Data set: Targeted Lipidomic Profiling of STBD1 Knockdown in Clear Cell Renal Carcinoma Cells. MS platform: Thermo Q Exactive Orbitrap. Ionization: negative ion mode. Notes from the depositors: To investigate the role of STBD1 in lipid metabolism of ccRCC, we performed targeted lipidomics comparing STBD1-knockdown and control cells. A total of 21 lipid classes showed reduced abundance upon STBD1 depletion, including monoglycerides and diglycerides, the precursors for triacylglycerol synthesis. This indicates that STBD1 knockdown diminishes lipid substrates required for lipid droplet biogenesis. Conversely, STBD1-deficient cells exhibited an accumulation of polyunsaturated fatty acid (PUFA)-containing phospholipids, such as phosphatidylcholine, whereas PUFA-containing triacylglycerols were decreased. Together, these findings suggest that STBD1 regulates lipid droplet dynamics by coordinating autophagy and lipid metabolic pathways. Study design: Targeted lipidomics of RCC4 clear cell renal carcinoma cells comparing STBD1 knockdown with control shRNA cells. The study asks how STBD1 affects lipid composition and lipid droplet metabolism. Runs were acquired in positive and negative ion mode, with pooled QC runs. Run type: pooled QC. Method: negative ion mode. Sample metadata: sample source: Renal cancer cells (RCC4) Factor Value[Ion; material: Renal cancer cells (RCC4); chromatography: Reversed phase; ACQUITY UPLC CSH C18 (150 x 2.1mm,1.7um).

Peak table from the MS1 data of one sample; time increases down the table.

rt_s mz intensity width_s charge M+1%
1225 354.9142 2.7e4 22 - -
1225 206.9421 2.6e4 22 - -
1225 390.8705 2.4e4 10 - -
1225 561.8403 2.3e4 24 - -
1225 384.8970 2.0e4 16 - -
1225 483.8241 2.0e4 13 - -
1225 446.0956 1.9e4 46 - -
1225 415.8368 1.7e4 72 - -
1225 272.0962 1.6e4 105 - -
1227 568.8407 1.3e5 89 - -
1227 367.9068 1.1e5 17 1 19
1227 636.8281 1.0e5 48 - -
1227 503.8820 8.9e4 14 1 15
1227 570.8377 8.2e4 84 - -
1227 435.8944 7.5e4 16 - -
1227 493.8530 5.8e4 13 - -
1227 696.7833 5.7e4 40 - -
1227 243.9530 4.5e4 107 - -
1227 271.9214 3.6e4 11 - -
1227 497.8476 2.9e4 32 - -
1227 359.8756 2.6e4 19 - -
1227 220.8772 2.4e4 29 - -
1227 629.8279 2.3e4 27 - -
1227 584.8145 2.2e4 40 - -
1227 317.9269 2.2e4 6 - -
1227 898.7493 2.2e4 16 - -
1227 652.8019 1.9e4 13 - -
1227 308.9087 1.6e4 51 - -
1227 514.1634 1.5e4 24 - -
1228 238.9316 1.4e5 116 - -
1228 704.8157 1.2e5 8 - -
1228 248.9866 9.4e4 30 - -
1228 638.8252 8.6e4 32 - -
1228 248.9838 7.8e4 30 - -
1228 444.8912 7.5e4 86 - -
1228 308.9165 7.2e4 118 - -
1228 840.7902 7.2e4 9 - -
1228 706.8129 7.0e4 10 - -
1228 469.9133 6.4e4 13 - -
1228 772.8030 6.0e4 16 - -
1228 299.9192 5.9e4 19 - -
1228 842.7868 5.2e4 9 - -
1228 401.9257 5.0e4 46 - -
1228 512.1666 4.6e4 11 - -
1228 707.8442 4.5e4 13 - -
1228 571.8695 4.0e4 16 - -
1228 774.7992 3.9e4 24 - -
1228 663.8467 3.4e4 37 - -
1228 265.9509 3.3e4 19 - -
1228 227.8941 3.2e4 17 - -
1228 226.9627 2.9e4 29 - -
1228 596.8411 2.9e4 8 - -
1228 910.7774 2.9e4 13 - -
1228 430.9261 2.6e4 38 - -
1228 697.8149 2.4e4 17 - -
1228 289.1295 1.4e4 13 - -
1230 239.9492 1.8e5 27 - -
1230 206.9724 1.5e5 16 - -
1230 850.8201 1.5e5 13 1 21
1230 439.8888 1.2e5 9 - -
1230 225.8970 1.1e5 13 - -
1230 730.8192 8.2e4 6 - -
1230 507.8761 8.2e4 11 - -
1230 711.8386 8.1e4 13 - -
1230 1054.7792 7.9e4 13 - -
1230 643.8514 7.7e4 11 - -
1230 605.8897 7.6e4 11 - -
1230 779.8256 7.4e4 13 - -
1230 371.9013 7.2e4 8 - -
1230 575.8639 6.1e4 14 - -
1230 847.8134 6.0e4 11 - -
1230 333.9385 5.7e4 25 - -
1230 915.8012 5.2e4 11 - -
1230 809.8505 5.1e4 11 - -
1230 908.7777 4.6e4 11 - -
1230 247.9829 4.2e4 21 - -
1230 775.8319 4.1e4 8 - -
1230 639.8573 3.8e4 13 - -
1230 248.9656 3.7e4 13 - -
1230 983.7874 3.7e4 9 - -
1230 526.8554 3.6e4 10 - -
1230 867.8077 3.6e4 19 - -
1230 202.9394 3.5e4 68 - -
1230 387.1149 3.4e4 9 - -
1230 203.9407 3.3e4 8 - -
1230 978.7633 2.9e4 11 - -
1230 233.9304 2.6e4 30 - -
1230 453.9410 2.3e4 30 - -
1230 200.9397 1.9e4 80 - -
1230 1013.8085 1.9e4 11 - -
1230 259.8146 1.7e4 10 - -
1230 200.7332 1.4e4 19 - -
1231 604.8724 1.9e5 13 - -
1231 740.8472 1.6e5 11 - -
1231 808.8347 1.5e5 13 - -
1231 536.8846 1.4e5 16 - -
1231 918.8078 1.3e5 13 1 27
1231 468.8969 1.3e5 9 - -
1231 986.7946 1.0e5 11 1 35
1231 402.8853 1.0e5 6 - -
1231 213.8254 1.0e5 6 - -
1231 537.9017 8.5e4 16 - -
1231 830.8339 7.9e4 8 - -
1231 1200.7903 7.6e4 9 - -
1231 1268.7724 7.5e4 6 - -
1231 944.8109 7.4e4 11 1 40
1231 1080.7849 6.2e4 6 - -
1231 404.8823 5.6e4 8 - -
1231 662.8322 5.4e4 6 - -
1231 741.8628 5.3e4 13 - -
1231 396.8916 5.0e4 8 - -
1231 594.8431 4.8e4 9 - -
1231 634.8900 3.9e4 14 - -
1231 800.8485 3.8e4 9 - -
1231 341.1091 3.5e4 9 - -
1231 332.9222 3.4e4 13 - -
1231 1216.7600 2.9e4 13 - -
1231 1112.7389 2.5e4 8 - -
1231 757.8300 2.5e4 13 - -
1231 205.9880 2.4e4 16 - -
1231 248.9943 1.9e4 25 - -
1233 672.8600 1.7e5 13 - -
1233 1064.8111 1.6e5 11 1 27
1233 582.8815 1.4e5 21 - -
1233 876.8232 1.3e5 9 1 28
1233 1132.7986 1.2e5 9 - -
1233 718.8562 1.1e5 13 1 51
1233 787.8472 9.9e4 9 - -
1233 786.8435 8.7e4 14 - -
1233 855.8353 7.3e4 8 1 41
1233 753.8535 6.9e4 9 - -
1233 821.8418 6.7e4 9 - -
1233 1122.7690 5.8e4 11 1 41
1233 673.8754 5.7e4 13 - -
1233 868.8364 4.7e4 9 - -
1233 891.8319 4.6e4 11 - -
1233 990.8057 4.6e4 8 - -
1233 400.9096 4.4e4 16 - -
1233 889.8293 4.1e4 6 - -
1233 362.9406 4.1e4 24 - -
1233 762.8489 4.1e4 9 - -
1233 1059.7952 3.8e4 6 - -
1233 702.8770 3.7e4 11 - -
1233 725.3759 3.5e4 11 - -
1233 898.8263 3.4e4 9 - -
1233 1056.7821 3.3e4 11 - -
1233 789.8521 3.3e4 9 - -
1233 750.8440 2.8e4 11 - -
1233 924.7606 2.8e4 18 - -
1233 895.3453 2.7e4 13 - -
1233 732.8170 2.4e4 8 - -
1233 830.3351 2.3e4 13 - -
1233 912.7899 2.3e4 9 - -
1233 755.8585 2.1e4 9 - -
1233 844.8041 2.1e4 13 - -
1235 650.8688 1.1e5 19 - -
1235 826.8553 9.8e4 9 - -
1235 894.8440 9.7e4 8 - -
1235 923.8226 9.1e4 8 - -
1235 758.8664 8.5e4 9 - -
1235 690.8799 7.2e4 9 - -
1235 852.8198 7.0e4 13 - -
1235 854.8313 6.7e4 13 - -
1235 962.8309 5.8e4 8 - -
1235 922.8182 5.3e4 11 - -
1235 991.8120 5.0e4 9 - -
1235 1030.8187 4.8e4 5 - -
1235 793.3621 4.6e4 6 - -
1235 823.8471 3.8e4 9 - -
1235 902.8316 3.5e4 6 - -
1235 966.8093 3.4e4 9 - -
1235 203.0598 3.4e4 6 - -
1235 498.9141 3.3e4 13 - -
1235 834.8428 3.2e4 14 2 77
1235 698.8687 3.0e4 11 - -
1235 721.8654 2.7e4 6 - -
1235 752.8206 2.7e4 18 - -
1235 250.9814 2.6e4 21 - -
1235 916.8059 2.1e4 8 - -
1235 501.8612 1.9e4 24 - -
1235 708.8299 1.7e4 22 - -
1236 829.8314 4.9e4 8 - -
1236 931.8109 4.5e4 11 - -
1236 863.8262 4.1e4 9 - -
1236 566.9023 3.5e4 17 - -
1236 999.7977 3.2e4 9 - -
1236 804.8178 1.8e4 13 - -
1236 248.9558 1.8e4 11 - -
1236 588.9235 1.5e4 13 - -
1238 866.8042 1.6e5 13 - -
1238 526.8674 1.5e5 13 - -
1238 1002.7778 1.2e5 9 - -
1238 1070.7640 8.8e4 11 1 32
1238 1138.7509 4.1e4 14 - -
1238 1018.7510 3.3e4 8 - -
1238 727.8500 3.1e4 14 - -
1238 965.8051 3.0e4 6 - -
1238 992.7503 2.7e4 11 - -
1238 939.8000 2.5e4 13 - -
1238 584.8261 2.5e4 11 - -
1238 1274.7241 2.4e4 13 - -
1238 516.8386 2.4e4 13 - -
1238 294.9530 2.0e4 16 - -
1239 594.8553 1.7e5 11 - -
1239 662.8428 1.7e5 11 - -
1239 730.8298 1.6e5 11 1 18
1239 934.7919 1.6e5 9 1 17
1239 798.8168 1.5e5 11 1 15
1239 458.8794 1.3e5 13 - -
1239 254.9170 1.1e5 14 - -
1239 390.8921 1.1e5 13 - -
1239 736.7865 4.4e4 8 - -
1239 950.7639 4.1e4 10 - -
1239 761.8435 4.0e4 13 - -
1239 882.7779 3.4e4 15 - -
1239 856.7747 3.3e4 11 - -
1239 396.8487 3.2e4 8 - -
1239 746.8042 3.2e4 15 - -
1239 872.7599 3.2e4 10 - -
1239 668.8002 3.0e4 10 - -
1239 532.8239 2.9e4 8 - -
1239 1206.7359 2.6e4 16 - -
1239 693.8561 2.6e4 9 - -
1239 1008.7326 2.4e4 11 - -
1239 1060.7371 2.2e4 8 - -
1239 464.8357 2.0e4 11 - -
1239 448.8510 1.9e4 8 - -
1239 233.1030 1.8e4 11 - -
1239 921.7544 1.5e4 13 - -
1241 322.9048 1.1e5 14 - -
1241 814.7915 3.2e4 13 - -
1241 678.8164 3.2e4 11 - -
1241 600.8112 3.1e4 8 - -
1241 720.8022 3.1e4 13 - -
1241 260.8738 3.0e4 10 - -
1241 804.7745 2.9e4 10 - -
1241 652.8137 2.7e4 8 - -
1241 928.7720 2.4e4 16 - -
1241 724.8133 2.1e4 13 - -
1241 328.8614 2.1e4 11 - -
1241 588.8390 1.6e4 18 - -
1241 776.8165 1.5e4 16 - -
1242 238.8917 4.7e4 16 - -
1242 610.8292 2.8e4 13 - -
1242 792.8008 2.5e4 13 - -
1242 656.8273 2.1e4 11 - -
1242 996.7637 2.1e4 11 - -
1244 788.5462 1.6e4 40 - -
1246 684.8345 2.1e4 16 - -
1246 548.8593 1.5e4 20 - -
1247 616.8472 2.3e4 22 - -
1254 526.8775 1.8e4 20 - -
1262 207.8367 1.5e4 5 - -
1263 255.8226 1.9e4 5 - -
1263 205.8396 1.6e4 6 - -
1380 295.2282 1.5e4 42 - -
1433 634.8236 1.4e4 15 - -
